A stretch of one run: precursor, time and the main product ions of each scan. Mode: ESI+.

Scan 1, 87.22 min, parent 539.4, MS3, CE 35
503.4/0.122 521.5/1.000

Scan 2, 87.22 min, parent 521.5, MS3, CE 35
281.1/0.078 295.3/0.060 297.3/0.049 309.4/0.060 353.3/0.053 365.3/0.063 377.3/0.083 379.3/0.072 381.5/0.074 391.4/0.047 395.3/0.072 409.6/0.088 411.6/0.047 419.5/0.081 423.4/0.092 425.5/0.083 433.5/0.081 437.3/0.095 451.6/0.161 461.6/0.065 465.5/0.072 503.6/1.000

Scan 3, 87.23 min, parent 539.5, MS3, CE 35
397.4/0.070 413.4/0.097 503.6/0.222 521.5/1.000

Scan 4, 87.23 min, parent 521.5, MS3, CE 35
195.2/0.075 197.2/0.076 209.3/0.092 223.3/0.084 267.4/0.069 297.1/0.068 311.4/0.102 337.4/0.117 359.5/0.066 377.4/0.161 379.4/0.070 381.4/0.127 395.3/0.292 405.3/0.145 407.6/0.079 409.4/0.210 419.5/0.118 425.7/0.065 439.4/0.093 447.2/0.075 451.5/0.102 503.6/1.000

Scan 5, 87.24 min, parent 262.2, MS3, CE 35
135.0/0.089 163.3/0.043 174.0/0.047 176.5/0.058 178.3/0.063 202.3/0.050 234.2/0.059 244.3/1.000

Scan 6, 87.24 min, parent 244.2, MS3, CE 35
106.0/0.125 136.0/0.054 148.0/0.123 159.0/0.285 160.2/0.270 172.2/0.066 173.3/0.339 174.0/1.000 175.1/0.094 176.0/0.139 178.3/0.058 187.2/0.194 188.1/0.409 201.2/0.192 202.2/0.252 216.2/0.477

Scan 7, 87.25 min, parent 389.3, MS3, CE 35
133.1/0.234 135.1/0.463 143.1/0.479 147.1/0.914 149.2/0.341 159.1/0.296 161.2/0.644 171.1/0.633 175.1/0.213 177.2/0.473 188.8/0.197 199.1/0.562 203.2/0.475 213.2/0.658 217.0/0.326 241.3/0.180 267.4/0.210 271.6/0.174 287.3/0.204 297.2/0.657 315.4/1.000 371.5/0.465

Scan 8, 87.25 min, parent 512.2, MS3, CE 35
180.3/0.692 194.8/0.744 469.3/0.819 494.1/1.000

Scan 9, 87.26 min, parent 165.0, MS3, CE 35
129.0/0.300 146.9/1.000

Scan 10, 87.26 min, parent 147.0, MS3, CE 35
68.9/1.000 84.8/0.092 111.1/0.167 129.0/0.181

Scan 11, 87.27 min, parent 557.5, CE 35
317.3/0.053 345.5/0.057 383.2/0.058 387.5/0.074 397.5/0.070 401.5/0.092 409.5/0.061 413.4/0.068 415.5/0.146 419.5/0.085 423.4/0.084 451.5/0.067 459.5/0.057 473.5/0.078 487.5/0.093 501.5/0.078 503.7/0.159 504.5/0.096 521.5/0.840 522.6/0.466 539.5/1.000 540.5/0.663

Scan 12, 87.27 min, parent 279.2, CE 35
123.0/0.095 137.0/0.119 138.1/0.130 151.0/0.088 152.0/0.088 164.1/0.083 165.2/0.084 166.2/0.124 168.1/0.099 174.1/0.094 178.1/0.141 180.2/0.093 188.1/0.092 192.1/0.102 196.1/0.252 209.1/0.097 210.2/0.214 220.2/0.102 224.2/0.279 244.2/1.000 262.2/0.982 263.2/0.150

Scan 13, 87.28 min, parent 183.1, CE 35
129.0/0.120 146.9/0.492 165.0/1.000

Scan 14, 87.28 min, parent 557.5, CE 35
370.5/0.073 396.4/0.083 402.4/0.112 410.5/0.055 415.6/0.133 416.6/0.158 417.5/0.070 419.4/0.050 424.5/0.139 438.3/0.060 446.6/0.058 452.4/0.117 460.4/0.086 474.5/0.095 488.6/0.090 489.5/0.054 504.6/0.215 505.5/0.087 522.5/0.994 523.5/0.301 540.5/1.000 541.5/0.379

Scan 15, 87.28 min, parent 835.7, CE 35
349.4/0.197 447.6/0.131 459.4/0.162 505.5/0.128 555.7/0.236 557.6/0.316 559.6/0.234 575.6/0.229 581.8/0.168 595.8/0.192 609.6/0.144 617.6/0.229 619.7/0.141 629.8/0.131 633.6/0.154 652.2/0.184 665.7/0.209 673.7/0.133 723.8/0.153 781.7/0.292 799.8/0.957 817.7/1.000

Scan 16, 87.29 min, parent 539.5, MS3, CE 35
395.5/0.072 399.3/0.067 409.4/0.048 411.6/0.059 425.5/0.056 427.3/0.041 451.7/0.049 503.5/0.198 521.6/1.000

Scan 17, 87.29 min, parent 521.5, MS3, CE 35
241.5/0.060 281.4/0.129 295.4/0.103 314.9/0.078 339.3/0.086 349.2/0.072 351.5/0.115 379.6/0.252 380.5/0.062 381.4/0.100 395.3/0.095 405.5/0.129 407.5/0.154 409.6/0.122 411.2/0.056 415.7/0.069 423.4/0.131 433.3/0.060 437.7/0.166 439.4/0.095 465.5/0.068 503.6/1.000

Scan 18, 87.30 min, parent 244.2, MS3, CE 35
105.0/0.115 119.1/0.196 120.2/0.133 131.0/0.229 132.0/0.125 134.1/0.116 135.9/0.089 146.1/0.209 149.2/0.099 160.1/0.513 161.1/0.157 162.0/0.237 164.3/0.155 173.1/1.000 174.1/0.492 176.2/0.180 186.3/0.093 188.2/0.245 190.0/0.150 202.2/0.540 215.5/0.047 216.1/0.345

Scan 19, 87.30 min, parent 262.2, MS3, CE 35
136.2/0.040 154.2/0.046 160.2/0.060 162.2/0.107 164.2/0.124 173.3/0.062 174.2/0.109 186.0/0.043 190.3/0.064 192.3/0.051 244.2/1.000

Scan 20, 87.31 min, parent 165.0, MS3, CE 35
129.0/0.331 146.9/1.000

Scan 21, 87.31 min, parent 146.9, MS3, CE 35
68.8/1.000 82.9/0.113 111.0/0.096 129.0/0.136

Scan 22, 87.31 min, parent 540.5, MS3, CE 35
269.4/0.044 411.5/0.040 452.8/0.073 504.5/0.202 522.6/1.000

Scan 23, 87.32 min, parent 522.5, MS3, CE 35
256.1/0.281 326.3/0.162 327.4/0.137 334.2/0.156 364.2/0.215 366.0/0.252 369.4/0.146 378.4/0.302 381.9/0.157 392.0/0.303 393.0/0.252 396.6/0.314 410.6/0.426 420.8/0.138 424.6/0.230 436.4/0.145 438.7/0.166 439.4/0.147 452.6/0.327 461.2/0.157 462.6/0.134 504.5/1.000

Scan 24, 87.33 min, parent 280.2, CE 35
96.0/0.087 123.0/0.086 136.9/0.136 138.1/0.101 151.1/0.096 152.0/0.094 165.0/0.105 178.2/0.148 180.2/0.082 182.1/0.097 188.2/0.108 192.1/0.122 195.0/0.090 196.1/0.202 209.1/0.144 210.1/0.216 223.1/0.147 224.1/0.206 243.2/0.097 244.2/0.575 261.4/0.132 262.2/1.000

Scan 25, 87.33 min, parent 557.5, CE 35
212.1/0.050 369.2/0.046 384.4/0.071 396.3/0.094 398.3/0.049 401.4/0.047 402.5/0.057 406.5/0.056 409.5/0.053 410.3/0.075 416.6/0.100 424.4/0.100 434.4/0.054 438.6/0.050 446.6/0.054 452.6/0.051 488.5/0.095 504.4/0.189 522.5/0.912 523.6/0.230 540.6/1.000 541.6/0.387

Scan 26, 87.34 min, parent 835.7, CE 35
435.4/0.077 471.3/0.083 495.4/0.083 523.6/0.071 531.5/0.070 543.6/0.067 555.7/0.067 557.6/0.160 559.6/0.109 563.5/0.065 567.7/0.091 577.5/0.067 651.6/0.088 665.5/0.103 697.5/0.078 705.5/0.091 707.8/0.076 723.5/0.068 737.5/0.067 781.9/0.105 799.7/0.447 817.6/1.000

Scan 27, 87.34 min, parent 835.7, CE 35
391.3/0.125 459.5/0.093 461.6/0.106 523.5/0.102 543.6/0.139 565.6/0.105 581.5/0.150 595.5/0.217 596.7/0.124 601.7/0.098 651.6/0.147 652.7/0.104 653.6/0.196 666.0/0.107 667.7/0.107 693.7/0.177 723.7/0.095 781.8/0.211 799.7/0.420 800.8/0.267 817.7/1.000 818.8/0.462

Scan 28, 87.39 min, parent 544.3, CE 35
184.0/0.122 526.4/1.000

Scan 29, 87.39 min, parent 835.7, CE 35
401.5/0.106 419.5/0.111 421.3/0.137 459.6/0.120 523.4/0.134 545.5/0.113 555.6/0.183 559.6/0.122 571.6/0.104 581.8/0.140 595.6/0.195 617.7/0.156 627.6/0.118 629.6/0.123 651.5/0.103 665.7/0.130 687.6/0.109 723.5/0.165 737.4/0.107 781.9/0.109 799.7/0.393 817.7/1.000

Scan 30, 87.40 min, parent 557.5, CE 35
280.3/0.042 298.2/0.041 368.4/0.058 382.4/0.056 388.4/0.074 398.5/0.052 402.5/0.053 410.4/0.088 411.5/0.043 416.5/0.092 430.0/0.053 434.6/0.044 438.4/0.042 460.4/0.049 488.4/0.143 504.4/0.167 512.5/0.045 522.4/1.000 523.5/0.287 540.5/0.850 541.6/0.330

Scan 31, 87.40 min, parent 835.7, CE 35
459.4/0.138 461.5/0.122 471.4/0.143 475.3/0.191 483.8/0.120 510.4/0.129 557.4/0.187 568.7/0.140 581.6/0.119 592.0/0.194 595.5/0.159 631.5/0.237 653.5/0.157 665.7/0.154 683.6/0.130 692.1/0.123 695.0/0.149 781.6/0.296 799.7/0.574 800.6/0.318 817.6/1.000 818.9/0.919

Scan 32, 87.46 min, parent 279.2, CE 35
95.0/0.098 109.1/0.076 123.1/0.143 133.0/0.081 137.1/0.185 151.0/0.173 161.2/0.084 163.0/0.126 165.1/0.152 173.1/0.168 177.1/0.169 179.1/0.159 181.1/0.130 187.2/0.161 191.1/0.135 195.1/0.241 205.1/0.085 209.2/0.355 219.2/0.123 223.1/0.309 243.2/0.841 261.3/1.000

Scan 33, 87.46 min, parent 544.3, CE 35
184.1/0.143 526.5/1.000

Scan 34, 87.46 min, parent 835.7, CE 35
487.7/0.138 489.5/0.137 501.5/0.143 519.8/0.185 523.3/0.158 531.5/0.183 545.5/0.198 567.6/0.142 571.7/0.162 609.5/0.149 645.6/0.132 653.6/0.146 687.9/0.154 693.6/0.194 705.7/0.142 737.6/0.171 766.4/0.163 782.2/0.150 799.7/0.710 800.7/0.453 817.6/0.770 818.8/1.000

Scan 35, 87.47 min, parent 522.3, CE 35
263.1/0.064 337.3/0.127 417.2/0.079 504.2/1.000

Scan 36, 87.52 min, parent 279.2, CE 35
95.0/0.091 109.0/0.083 122.9/0.200 137.0/0.215 151.0/0.205 161.1/0.092 163.0/0.097 165.1/0.150 173.1/0.088 177.1/0.108 179.0/0.146 181.0/0.143 187.1/0.128 191.1/0.094 195.1/0.331 205.2/0.128 209.1/0.352 219.1/0.086 223.2/0.277 237.2/0.080 243.3/0.743 261.2/1.000

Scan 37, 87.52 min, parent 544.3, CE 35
184.1/0.165 526.5/1.000

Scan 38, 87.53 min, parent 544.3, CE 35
184.0/0.168 526.4/1.000 527.5/0.665

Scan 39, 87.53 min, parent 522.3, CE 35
263.1/0.051 337.4/0.202 417.3/0.093 503.6/0.295 504.2/1.000

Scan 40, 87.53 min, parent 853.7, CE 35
347.2/0.185 393.4/0.091 461.5/0.076 479.6/0.088 487.3/0.113 491.2/0.125 566.7/0.141 575.2/0.094 581.9/0.166 603.6/0.097 613.6/0.086 614.2/0.106 629.8/0.078 631.8/0.068 673.7/0.101 681.7/0.167 683.7/0.104 695.6/0.104 703.6/0.166 737.9/0.357 817.8/0.153 835.8/1.000

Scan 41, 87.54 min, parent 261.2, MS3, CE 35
121.1/0.050 135.0/0.062 148.9/0.043 159.1/0.071 163.2/0.084 173.0/0.144 177.0/0.079 189.1/0.047 201.1/0.053 215.2/0.067 233.3/0.041 243.2/1.000

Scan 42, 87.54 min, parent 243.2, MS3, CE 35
91.3/0.062 107.2/0.071 107.9/0.096 109.1/0.111 111.3/0.051 117.1/0.117 121.0/0.269 124.8/0.223 131.3/0.267 132.9/0.070 135.2/0.097 145.0/0.367 146.9/0.191 149.2/0.126 159.1/0.938 161.0/0.654 163.1/0.072 173.1/1.000 175.1/0.237 187.1/0.967 201.2/0.374 215.1/0.495

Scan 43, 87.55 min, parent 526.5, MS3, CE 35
181.0/1.000 185.2/0.069 213.0/0.101 235.3/0.049 269.1/0.195 313.1/0.062 336.1/0.125 439.3/0.061 467.4/0.238

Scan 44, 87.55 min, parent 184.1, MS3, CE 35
86.0/1.000 125.1/0.192

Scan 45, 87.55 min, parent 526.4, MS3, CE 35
177.3/0.231 181.0/1.000 182.1/0.133 211.3/0.241 269.2/0.143 270.5/0.102 467.2/0.211

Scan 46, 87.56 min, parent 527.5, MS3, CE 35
180.9/1.000 183.8/0.132 401.1/0.491 435.3/0.800

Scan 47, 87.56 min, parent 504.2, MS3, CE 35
155.1/0.311 179.0/0.067 207.4/0.091 208.9/0.055 211.1/0.047 245.2/0.237 263.3/1.000 279.0/0.040 291.2/0.094 293.3/0.101 347.3/0.095 350.4/0.169 351.1/0.066 417.2/0.312 419.6/0.042 433.4/0.096 434.5/0.168 448.7/0.047 458.2/0.073 476.3/0.087 485.6/0.041

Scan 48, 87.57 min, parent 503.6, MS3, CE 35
155.0/0.072 206.8/0.060 209.2/0.044 237.2/0.231 263.2/1.000 265.3/0.263 292.3/0.077 332.6/0.177 363.8/0.140 377.5/0.174 389.8/0.145 405.4/0.143 417.5/0.493 419.1/0.189 433.4/0.144 444.4/0.314 445.2/0.044 447.4/0.149 476.3/0.519

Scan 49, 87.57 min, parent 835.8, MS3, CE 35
297.2/0.069 351.4/0.299 373.6/0.078 383.2/0.235 417.4/0.531 469.4/0.295 527.7/0.159 555.3/0.144 557.6/0.243 603.5/0.099 654.0/0.425 666.0/0.231 694.0/0.116 695.5/0.103 737.7/0.413 789.9/0.082 799.7/0.649 818.0/1.000

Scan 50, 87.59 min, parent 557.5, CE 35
387.5/0.049 397.5/0.044 409.5/0.045 415.4/0.047 423.5/0.067 459.5/0.045 487.5/0.061 501.4/0.050 503.6/0.167 521.4/0.798 539.4/1.000

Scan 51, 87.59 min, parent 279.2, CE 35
95.0/0.126 123.0/0.151 137.0/0.209 151.0/0.194 161.1/0.113 163.1/0.098 165.1/0.184 167.1/0.073 173.1/0.166 177.1/0.173 179.1/0.179 181.1/0.141 183.0/0.073 187.2/0.138 191.2/0.122 195.1/0.233 205.1/0.108 209.0/0.310 219.1/0.114 223.2/0.344 243.3/0.713 261.3/1.000

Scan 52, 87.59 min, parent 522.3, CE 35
337.3/0.268 417.2/0.053 503.7/0.327 504.4/1.000

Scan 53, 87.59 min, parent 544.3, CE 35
184.1/0.162 526.4/1.000 527.5/0.654

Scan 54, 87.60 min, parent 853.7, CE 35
277.8/0.151 319.2/0.139 387.4/0.102 427.3/0.128 439.5/0.141 531.6/0.094 556.5/0.133 557.6/0.114 561.6/0.135 589.6/0.110 593.5/0.133 600.1/0.275 617.4/0.219 667.4/0.380 671.7/0.130 679.5/0.100 681.7/0.253 711.5/0.206 737.8/0.539 753.6/0.446 817.8/0.653 835.7/1.000

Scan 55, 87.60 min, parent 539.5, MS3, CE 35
409.5/0.057 433.3/0.062 503.4/0.125 521.5/1.000

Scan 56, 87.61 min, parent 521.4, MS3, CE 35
213.1/0.089 237.2/0.075 263.1/0.065 309.4/0.102 323.4/0.075 335.4/0.065 351.4/0.145 377.5/0.086 379.4/0.085 391.4/0.070 395.6/0.171 405.3/0.168 411.4/0.094 423.3/0.143 427.6/0.070 433.6/0.205 435.5/0.065 437.3/0.177 439.6/0.066 451.4/0.099 465.1/0.080 503.6/1.000

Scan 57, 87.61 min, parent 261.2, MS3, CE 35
131.1/0.047 135.1/0.058 145.0/0.110 149.0/0.115 153.1/0.040 161.3/0.066 163.2/0.085 173.1/0.085 175.0/0.089 176.8/0.044 187.2/0.129 215.4/0.054 243.2/1.000

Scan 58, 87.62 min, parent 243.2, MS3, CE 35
93.1/0.089 107.0/0.051 109.0/0.062 121.0/0.076 131.0/0.464 132.8/0.101 135.0/0.206 145.0/0.536 147.0/0.229 149.1/0.103 159.1/0.439 161.2/0.357 171.1/0.053 173.1/0.731 175.3/0.071 187.1/1.000 201.1/0.693 215.1/0.549

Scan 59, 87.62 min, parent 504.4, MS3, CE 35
147.0/0.068 154.8/0.071 245.2/0.435 263.1/1.000 265.2/0.102 322.3/0.047 334.6/0.085 350.6/0.147 378.3/0.234 417.3/0.715 476.0/0.126

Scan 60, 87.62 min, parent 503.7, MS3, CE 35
154.9/0.107 165.2/0.087 179.1/0.083 235.2/0.057 245.3/0.349 263.2/1.000 279.4/0.046 347.3/0.113 350.2/0.119 362.6/0.041 381.5/0.081 405.4/0.154 410.3/0.074 417.2/0.232 419.6/0.048 433.4/0.091 458.5/0.103 475.8/0.117 476.6/0.115 485.4/0.084 493.6/0.070

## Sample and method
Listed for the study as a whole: food metagenome, blank sample
Acquired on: LTQ-FT (Thermo Fisher Scientific)
Run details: food: Pork hum; organism: food metagenome
Project: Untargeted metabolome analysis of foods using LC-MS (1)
